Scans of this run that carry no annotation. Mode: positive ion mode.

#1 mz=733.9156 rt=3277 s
(725.129) 100; (613.133) 83; (341.924) 33; (725.853) 33; (221.231) 25; (681.282) 24; (703.023) 23; (177.188) 20; (265.216) 19; (716.208) 19; (703.718) 19; (309.224) 18; (251.757) 17; (385.806) 16; (313.351) 14; (357.332) 14; (407.736) 14; (319.875) 13; (363.783) 12; (353.283) 12; (724.369) 12; (613.960) 11; (717.053) 11; (604.402) 10; (273.744) 10; (723.130) 9; (317.866) 9; (517.954) 9; (568.609) 9; (282.283) 8; (326.351) 8; (714.807) 8; (605.477) 8; (682.215) 7; (397.237) 7; (671.933) 7

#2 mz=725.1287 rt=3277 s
(612.964) 100; (341.901) 54; (679.688) 41; (273.831) 38; (229.829) 35; (339.722) 33; (703.013) 30; (613.598) 28; (605.993) 22; (357.402) 20; (662.173) 20; (680.949) 18; (252.077) 18; (265.219) 17; (282.349) 17; (517.753) 16; (223.102) 16; (573.402) 15; (313.297) 15; (287.209) 14; (405.773) 14; (648.677) 14; (207.829) 13; (327.371) 12; (693.643) 12; (714.582) 12; (627.164) 12; (656.729) 12; (407.897) 12; (671.562) 12; (569.114) 11; (317.910) 11; (471.134) 11; (168.115) 9; (221.044) 9; (659.333) 9

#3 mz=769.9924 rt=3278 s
(761.004) 100; (635.688) 86; (634.944) 70; (761.704) 60; (384.357) 53; (385.340) 49; (355.923) 46; (752.574) 44; (273.858) 36; (341.317) 34; (400.200) 34; (751.547) 34; (717.370) 33; (265.233) 33; (377.749) 28; (739.723) 26; (309.203) 25; (177.125) 23; (738.893) 23; (251.826) 22; (740.640) 20; (759.884) 19; (229.785) 18; (552.585) 18; (353.302) 18; (386.331) 17; (718.227) 16; (443.897) 15; (326.377) 15; (559.812) 15; (767.535) 13; (295.703) 13; (597.778) 12; (333.748) 12; (605.364) 12; (317.900) 12

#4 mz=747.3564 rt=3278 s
(738.336) 100; (612.905) 38; (737.498) 36; (613.680) 30; (729.272) 24; (739.248) 23; (694.168) 19; (716.306) 17; (339.384) 17; (221.213) 16; (398.927) 15; (177.154) 15; (295.685) 14; (273.719) 13; (265.254) 13; (251.864) 13; (559.992) 10; (420.942) 10; (353.299) 9; (736.073) 9; (309.375) 9; (695.093) 9; (376.973) 9; (604.267) 9; (383.247) 9; (717.289) 9; (730.313) 9; (282.296) 7; (317.790) 7; (378.163) 7; (685.099) 7; (726.874) 7; (243.260) 6; (640.966) 6; (516.019) 6; (494.096) 5

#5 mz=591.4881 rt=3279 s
(177.097) 100; (503.334) 89; (547.321) 87; (133.070) 85; (353.244) 63; (221.111) 61; (309.222) 58; (265.108) 54; (397.235) 47; (573.371) 32; (441.270) 31; (459.329) 28; (485.274) 25; (327.246) 24; (548.342) 18; (175.135) 17; (504.403) 16; (415.283) 14; (371.344) 14; (310.223) 12; (283.302) 12; (398.291) 11; (311.288) 9; (486.328) 8; (354.347) 7; (529.332) 6; (442.356) 6; (178.194) 6; (351.210) 5; (266.221) 5; (161.186) 5; (416.331) 5; (219.105) 5; (264.258) 5; (222.183) 4; (355.384) 4

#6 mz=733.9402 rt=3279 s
(725.221) 100; (613.192) 81; (221.189) 24; (364.027) 20; (342.006) 20; (357.263) 18; (265.292) 17; (177.183) 16; (313.316) 16; (703.547) 15; (309.255) 15; (229.747) 15; (251.850) 15; (681.066) 15; (716.496) 14; (715.480) 13; (614.096) 12; (385.967) 12; (353.300) 12; (681.873) 11; (702.910) 11; (723.914) 10; (320.044) 10; (326.309) 9; (604.525) 9; (282.319) 7; (650.090) 7; (726.226) 7; (524.526) 7; (207.796) 7; (429.968) 6; (397.373) 6; (568.601) 6; (493.809) 5; (472.016) 5; (559.947) 5

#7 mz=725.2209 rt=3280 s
(612.968) 100; (363.957) 55; (341.923) 50; (273.794) 49; (680.814) 45; (591.588) 31; (229.796) 31; (703.220) 24; (221.258) 22; (326.104) 21; (295.791) 21; (705.266) 20; (357.200) 19; (309.350) 18; (671.841) 18; (696.764) 17; (703.905) 15; (568.880) 15; (604.364) 15; (562.116) 14; (659.939) 14; (383.772) 13; (715.742) 13; (613.877) 12; (432.415) 12; (385.939) 12; (693.979) 12; (311.797) 11; (370.266) 10; (577.069) 10; (401.408) 9; (397.227) 9; (714.385) 9; (353.256) 9; (679.711) 8; (548.818) 8

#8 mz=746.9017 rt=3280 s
(613.186) 100; (738.060) 94; (738.843) 47; (221.242) 30; (273.831) 27; (715.942) 27; (177.204) 24; (736.932) 23; (729.729) 23; (229.877) 23; (339.388) 23; (309.232) 21; (735.751) 19; (729.045) 18; (354.810) 17; (694.219) 16; (614.087) 16; (265.275) 15; (353.431) 14; (398.785) 14; (727.773) 13; (383.334) 13; (326.377) 12; (493.889) 12; (282.349) 12; (730.639) 12; (537.937) 11; (199.173) 11; (604.498) 11; (317.979) 11; (716.628) 10; (515.971) 10; (696.587) 10; (361.899) 9; (628.419) 9; (376.713) 9

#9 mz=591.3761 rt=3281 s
(177.175) 100; (133.100) 82; (547.355) 78; (503.408) 65; (309.150) 55; (353.157) 54; (221.205) 48; (265.214) 48; (397.213) 38; (485.317) 29; (175.153) 19; (573.454) 19; (548.447) 19; (415.343) 16; (504.381) 16; (459.361) 16; (441.394) 15; (371.333) 14; (327.376) 13; (283.231) 12; (267.240) 11; (529.300) 11; (223.243) 11; (572.849) 11; (219.084) 10; (355.336) 9; (398.355) 8; (354.248) 7; (574.425) 7; (310.181) 7; (440.773) 7; (266.117) 6; (131.170) 6; (134.076) 6; (311.288) 6; (460.380) 5

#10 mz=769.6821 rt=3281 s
(635.198) 100; (761.225) 79; (384.291) 54; (355.953) 46; (385.348) 42; (221.264) 41; (717.265) 39; (265.158) 29; (739.030) 28; (229.810) 25; (177.166) 24; (740.430) 23; (399.778) 23; (338.375) 22; (377.809) 21; (751.805) 21; (752.482) 19; (273.861) 19; (753.161) 18; (739.704) 18; (309.153) 16; (353.310) 16; (650.874) 16; (295.897) 16; (760.064) 16; (495.328) 14; (199.177) 14; (397.257) 14; (538.079) 13; (400.445) 13; (326.208) 13; (443.712) 13; (386.351) 12; (708.554) 12; (553.704) 12; (636.114) 12

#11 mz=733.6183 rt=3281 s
(725.206) 100; (612.940) 63; (613.614) 56; (341.888) 35; (221.245) 30; (681.336) 30; (363.968) 28; (357.229) 27; (385.701) 24; (313.340) 22; (265.288) 22; (295.842) 21; (715.809) 20; (407.960) 19; (703.126) 17; (353.294) 17; (724.199) 17; (282.304) 16; (716.562) 16; (207.765) 16; (319.963) 15; (703.914) 15; (309.365) 14; (723.210) 14; (604.191) 14; (429.939) 13; (591.236) 13; (628.019) 12; (560.130) 11; (659.106) 11; (584.088) 11; (672.198) 11; (441.305) 10; (317.802) 10; (614.762) 10; (537.869) 10

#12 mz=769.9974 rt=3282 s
(761.209) 100; (635.169) 83; (355.973) 43; (717.182) 40; (385.283) 40; (384.217) 36; (378.017) 36; (739.269) 34; (221.104) 33; (752.847) 31; (273.813) 29; (251.825) 28; (341.300) 27; (399.679) 25; (636.079) 22; (751.659) 21; (295.847) 21; (740.515) 21; (760.180) 20; (177.206) 18; (695.275) 18; (353.300) 18; (265.228) 18; (309.276) 16; (207.874) 16; (762.174) 16; (422.003) 14; (333.960) 14; (243.309) 13; (326.208) 13; (553.823) 12; (559.976) 12; (516.106) 12; (664.101) 12; (317.757) 12; (718.157) 11

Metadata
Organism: Halalkaliarchaeum desulfuricum
MS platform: LTQ XL
Setting: hypersaline lake isolate
Material: archaeal biomass lipid extract
Title: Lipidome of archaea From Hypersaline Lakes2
